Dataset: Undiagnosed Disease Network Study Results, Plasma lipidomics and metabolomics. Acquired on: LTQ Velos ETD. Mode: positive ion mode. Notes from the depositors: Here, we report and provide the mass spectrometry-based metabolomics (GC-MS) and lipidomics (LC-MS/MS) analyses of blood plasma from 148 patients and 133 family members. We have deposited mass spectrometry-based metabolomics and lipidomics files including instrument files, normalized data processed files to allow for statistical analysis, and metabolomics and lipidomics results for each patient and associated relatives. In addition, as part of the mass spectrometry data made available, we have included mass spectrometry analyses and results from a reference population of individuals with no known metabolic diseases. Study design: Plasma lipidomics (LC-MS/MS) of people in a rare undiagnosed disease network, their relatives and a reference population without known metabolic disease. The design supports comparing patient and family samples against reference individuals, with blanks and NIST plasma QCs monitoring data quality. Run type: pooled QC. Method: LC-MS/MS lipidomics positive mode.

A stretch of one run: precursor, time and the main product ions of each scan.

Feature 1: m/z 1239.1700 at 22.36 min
783.8449=3
831.1441=5
1028.0649=9
1101.0863=9
1102.0903=27
1114.1544=3
1115.2467=6
1116.1980=31
1131.5803=28
1132.2627=35
1189.9972=100
1190.9672=6
1204.0901=31
1205.4247=7
1206.3077=13
1209.4841=4
1222.0911=40
1230.1095=3

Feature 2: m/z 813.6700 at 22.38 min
184.0317=100
185.0301=27
186.0395=9
794.7169=3
795.6733=17

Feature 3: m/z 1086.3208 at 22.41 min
267.0430=12
281.0361=22
282.0439=11
341.0720=12
355.0492=100
356.0447=47
371.1590=18
429.1219=48
430.1243=36
445.2064=16
446.1613=15
503.1122=55
504.1061=18
577.1360=16
800.1305=14
1037.7699=38
1038.4026=99
1052.2236=43

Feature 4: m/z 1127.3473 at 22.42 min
498.3912=26
499.3768=100
505.9144=6
605.5134=36
623.9694=29
696.9878=10
757.0150=6
808.2162=7
830.9209=19
836.6069=7
876.9688=7
905.2109=34
965.2430=78
1039.1881=100
1045.6527=7

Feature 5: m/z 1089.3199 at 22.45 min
282.0721=11
355.0623=53
356.0762=30
357.1765=21
358.0549=11
371.1686=9
429.0410=30
430.1227=18
431.0191=14
502.6894=8
503.3489=12
504.1789=19
505.0830=33
506.1043=11
578.2264=9
1038.6663=9
1040.1027=100
1054.4275=22

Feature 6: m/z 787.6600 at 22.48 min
184.0368=100
185.0359=18
186.1290=6
237.0273=4
768.9332=3
769.7076=14

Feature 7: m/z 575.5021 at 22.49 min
135.0222=8
137.0414=6
149.0771=8
161.1784=7
163.1258=8
175.1088=6
237.1954=8
239.2089=21
245.2218=22
263.2087=55
265.2319=6
301.2995=7
313.2417=71
319.2226=73
339.2627=14
483.5829=6
501.4722=14
575.4967=100

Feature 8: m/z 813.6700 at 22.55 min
184.0234=100
185.0363=25
185.9876=7
665.0683=1
667.4645=1
689.7356=2
752.7202=1
753.6062=3
754.6282=3
755.5769=6
793.8239=1
794.6093=4
795.7187=19
813.6683=2

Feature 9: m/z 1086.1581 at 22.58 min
355.1033=2
356.1196=2
430.1734=2
503.2944=2
504.2131=3
684.0522=1
891.9443=1
964.9539=4
966.0894=14
1037.2404=1
1038.2213=4
1052.5669=2
1054.0513=97
1054.7360=1
1068.7950=4
1070.0559=100
1070.8051=6
1072.1802=2

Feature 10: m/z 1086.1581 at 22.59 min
355.1629=3
429.1050=2
503.1071=3
877.0574=1
891.1405=2
965.0001=22
1037.1720=4
1053.0552=100
1053.9922=2
1069.0406=90
1070.1610=4

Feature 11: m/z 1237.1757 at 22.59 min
832.2587=7
1013.0421=9
1025.9653=15
1027.0682=14
1100.3630=7
1101.1471=56
1113.8578=6
1115.0927=62
1131.2784=12
1153.7468=5
1188.5034=17
1189.1678=100
1191.0864=6
1202.9424=24
1203.5704=34
1205.0641=86
1221.1248=90
1223.8573=7

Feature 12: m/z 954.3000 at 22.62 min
149.0451=2
163.0605=4
207.0691=2
221.0831=1
223.0639=6
224.0651=1
225.0444=1
237.0794=100
238.0797=26
239.0759=20
281.0514=1
299.0600=1
311.0978=5
312.0965=1
313.0967=1
